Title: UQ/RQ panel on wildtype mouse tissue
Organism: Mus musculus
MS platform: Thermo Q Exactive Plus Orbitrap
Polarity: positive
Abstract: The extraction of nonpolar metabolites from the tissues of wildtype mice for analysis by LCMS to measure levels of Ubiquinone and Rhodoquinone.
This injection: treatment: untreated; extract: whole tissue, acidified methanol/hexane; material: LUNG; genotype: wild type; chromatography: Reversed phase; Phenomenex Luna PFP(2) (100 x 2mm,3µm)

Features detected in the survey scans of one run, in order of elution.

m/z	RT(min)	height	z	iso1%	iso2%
901.664	6.96	2.9e4	-	-	-
955.734	6.96	2.8e4	-	-	-
609.359	6.96	2.8e4	1	24	-
877.568	6.96	2.7e4	-	-	-
734.570	6.96	2.7e4	-	-	-
705.507	6.96	2.6e4	-	-	-
979.698	6.96	2.6e4	-	-	-
795.516	6.96	2.6e4	-	-	-
729.523	6.96	2.5e4	-	-	-
755.564	6.96	2.3e4	-	-	-
709.507	6.97	5.7e4	-	-	-
923.624	6.97	5.1e4	-	-	-
929.702	6.97	4.6e4	-	-	-
793.548	6.97	4.2e4	-	-	-
688.395	6.97	3.1e4	-	-	-
789.531	6.97	2.8e4	-	-	-
749.530	6.97	2.8e4	-	-	-
830.629	6.97	2.6e4	-	-	-
851.566	6.97	2.6e4	-	-	-
903.588	6.97	2.5e4	-	-	-
723.486	6.98	2.5e4	-	-	-
644.507	6.98	2.4e4	-	-	-
924.754	7.01	3.9e4	-	-	-
969.693	7.01	2.5e4	-	-	-
950.652	7.01	2.4e4	-	-	-
797.642	7.01	2.3e4	-	-	-
971.742	7.01	2.3e4	-	-	-
948.761	7.02	3.1e4	-	-	-
948.773	7.03	2.8e4	-	-	-
658.508	7.03	2.6e4	-	-	-
644.494	7.06	2.6e4	-	-	-
621.432	7.07	5.5e4	-	-	-
644.377	7.07	3.0e4	-	-	-
949.671	7.08	5.3e4	1	68	-
829.613	7.08	3.3e4	-	-	-
847.633	7.08	2.8e4	-	-	-
963.727	7.08	2.7e4	-	-	-
737.486	7.08	2.6e4	-	-	-
968.644	7.08	2.6e4	-	-	-
671.455	7.08	2.6e4	-	-	-
862.777	7.08	2.5e4	1	38	-
640.356	7.08	2.4e4	-	-	-
648.471	7.08	2.4e4	-	-	-
970.715	7.08	2.3e4	-	-	-
631.624	7.09	6.5e4	-	-	-
865.686	7.09	6.4e4	-	-	-
927.705	7.09	6.1e4	1	82	76
889.658	7.09	5.9e4	-	-	-
775.434	7.09	5.4e4	-	-	-
866.700	7.09	4.8e4	-	-	-
743.420	7.09	4.8e4	-	-	-
814.649	7.09	4.7e4	-	-	-
953.712	7.09	4.7e4	-	-	-
842.693	7.09	4.6e4	-	-	-
701.398	7.09	4.4e4	-	-	-
840.686	7.09	4.3e4	-	-	-
861.614	7.09	4.3e4	-	-	-
872.748	7.09	4.2e4	-	-	-
944.717	7.09	4.1e4	-	-	-
839.661	7.09	3.9e4	-	-	-
916.692	7.09	3.9e4	-	-	-
833.436	7.09	3.8e4	-	-	-
616.592	7.09	3.7e4	-	-	-
833.562	7.09	3.5e4	1	57	-
942.726	7.09	3.5e4	-	-	-
748.531	7.09	3.4e4	-	-	-
995.680	7.09	3.3e4	-	-	-
801.473	7.09	3.1e4	1	53	-
800.576	7.09	3.0e4	-	-	-
827.605	7.09	2.9e4	-	-	-
723.472	7.09	2.9e4	-	-	-
732.423	7.09	2.7e4	-	-	-
954.727	7.09	2.7e4	-	-	-
666.463	7.09	2.7e4	-	-	-
765.512	7.09	2.7e4	-	-	-
972.737	7.09	2.7e4	1	98	-
959.709	7.09	2.7e4	-	-	-
924.642	7.09	2.6e4	-	-	-
602.600	7.09	2.6e4	-	-	-
903.613	7.09	2.5e4	1	59	-
769.615	7.09	2.4e4	-	-	-
855.641	7.10	5.2e4	1	70	-
837.575	7.10	4.5e4	-	-	-
753.493	7.10	3.9e4	-	-	-
785.587	7.10	3.6e4	-	-	-
743.434	7.10	3.5e4	1	54	-
688.389	7.10	2.7e4	-	-	-
809.543	7.10	2.4e4	-	-	-
648.459	7.20	2.3e4	-	-	-
881.637	7.22	6.0e4	-	-	-
882.651	7.22	5.4e4	-	-	-
906.644	7.22	3.3e4	-	-	-
830.643	7.22	2.9e4	-	-	-
645.452	7.22	2.9e4	-	-	-
973.735	7.22	2.6e4	-	-	-
609.363	7.22	2.4e4	-	-	-
813.621	7.23	3.7e4	-	-	-
777.575	7.23	2.6e4	-	-	-
657.505	7.23	2.3e4	-	-	-
811.581	7.24	2.7e4	-	-	-
